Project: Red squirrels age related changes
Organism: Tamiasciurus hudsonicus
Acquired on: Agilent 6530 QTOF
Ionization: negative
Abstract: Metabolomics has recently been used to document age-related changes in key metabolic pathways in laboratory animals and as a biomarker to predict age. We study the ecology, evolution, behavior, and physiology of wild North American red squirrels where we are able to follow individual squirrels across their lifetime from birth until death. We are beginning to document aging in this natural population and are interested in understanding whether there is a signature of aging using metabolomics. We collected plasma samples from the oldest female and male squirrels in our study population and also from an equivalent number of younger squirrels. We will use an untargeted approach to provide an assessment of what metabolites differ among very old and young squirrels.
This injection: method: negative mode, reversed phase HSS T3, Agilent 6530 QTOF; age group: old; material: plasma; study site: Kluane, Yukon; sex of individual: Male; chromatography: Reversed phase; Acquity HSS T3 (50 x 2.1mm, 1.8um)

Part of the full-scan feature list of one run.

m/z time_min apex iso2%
889.723 22.96 1.5e4 19
438.140 22.96 1.1e4 74
659.551 22.97 8.4e4 38
905.829 22.97 1.9e4 19
669.579 22.97 1.8e4 11
393.282 22.97 1.1e4 -
755.525 22.99 2.2e4 19
596.390 23.00 1.1e4 -
331.264 23.01 2.5e4 -
269.249 23.05 4.2e4 -
307.265 23.07 1.1e5 2
375.252 23.07 1.1e4 -
295.264 23.13 5.1e4 3
357.280 23.13 1.0e4 -
144.923 23.20 1.6e4 -
333.280 23.21 3.1e4 -
421.227 23.21 4.7e4 9
293.179 23.21 3.3e4 6
412.193 23.21 1.2e4 -
283.265 23.22 3.4e5 2
694.485 23.22 6.2e4 18
456.219 23.22 2.6e4 11
446.190 23.22 1.1e4 36
319.241 23.23 1.9e4 39
329.269 23.23 1.4e4 -
383.190 23.24 4.0e4 9
351.252 23.24 3.9e4 3
402.164 23.24 3.4e4 36
650.459 23.24 2.8e4 21
589.517 23.24 2.4e4 9
341.223 23.24 1.3e4 34
657.505 23.24 1.2e4 -
419.240 23.24 1.2e4 -
431.195 23.27 1.0e4 -
309.280 23.31 1.0e5 4
482.234 23.31 1.2e4 11
297.279 23.39 1.5e4 -
589.447 23.39 1.0e4 16
505.333 23.50 1.3e4 -
619.289 23.55 1.0e4 10
311.295 23.66 2.5e4 -
719.536 23.66 1.8e4 12
337.311 23.74 1.0e4 -
745.551 23.76 4.0e4 10
765.576 23.81 1.0e4 14
611.409 23.81 1.1e4 43
621.438 23.81 1.0e4 11
733.551 23.86 5.8e4 11
801.538 23.86 1.1e4 17
581.367 23.92 3.3e5 41
325.185 23.92 3.6e4 -
591.394 23.92 1.6e4 13
305.180 23.93 3.4e4 9
744.563 23.96 1.0e4 15
824.546 23.99 1.0e5 13
892.533 23.99 1.9e4 16
814.517 24.00 1.4e4 43
217.952 24.04 2.0e4 -
659.514 24.08 1.8e4 -
737.538 24.09 3.1e4 42
815.554 24.09 2.5e4 14
747.568 24.10 2.9e5 11
653.584 24.11 1.4e4 -
874.560 24.12 1.4e4 19
918.548 24.16 1.5e4 18
600.521 24.16 1.5e4 10
850.562 24.16 1.1e5 13
840.533 24.16 1.2e4 46
788.976 24.17 1.1e4 -
788.545 24.18 1.4e4 -
762.509 24.19 5.1e4 13
826.563 24.21 2.4e5 13
339.327 24.21 1.3e4 -
800.546 24.21 5.1e4 15
712.493 24.21 1.5e4 13
738.510 24.22 1.8e5 12
816.533 24.22 1.7e4 -
773.581 24.25 1.3e4 13
894.548 24.26 1.6e4 17
776.546 24.29 1.3e4 16
749.582 24.31 2.2e4 12
840.534 24.34 1.1e4 45
850.562 24.35 1.0e5 -
918.548 24.35 1.2e4 24
762.516 24.36 3.5e4 -
761.582 24.36 1.9e4 -
852.573 24.38 2.4e4 16
816.533 24.40 2.0e4 45
826.563 24.41 2.8e5 14
738.510 24.43 2.6e5 12
746.514 24.45 5.4e4 12
734.513 24.45 1.1e4 14
802.563 24.46 4.3e5 12
714.510 24.47 3.5e5 11
788.525 24.48 7.5e4 14
582.511 24.49 7.9e4 8
792.533 24.49 2.4e4 43
722.514 24.49 1.3e4 -
870.548 24.51 1.3e4 14
852.578 24.54 1.4e5 14
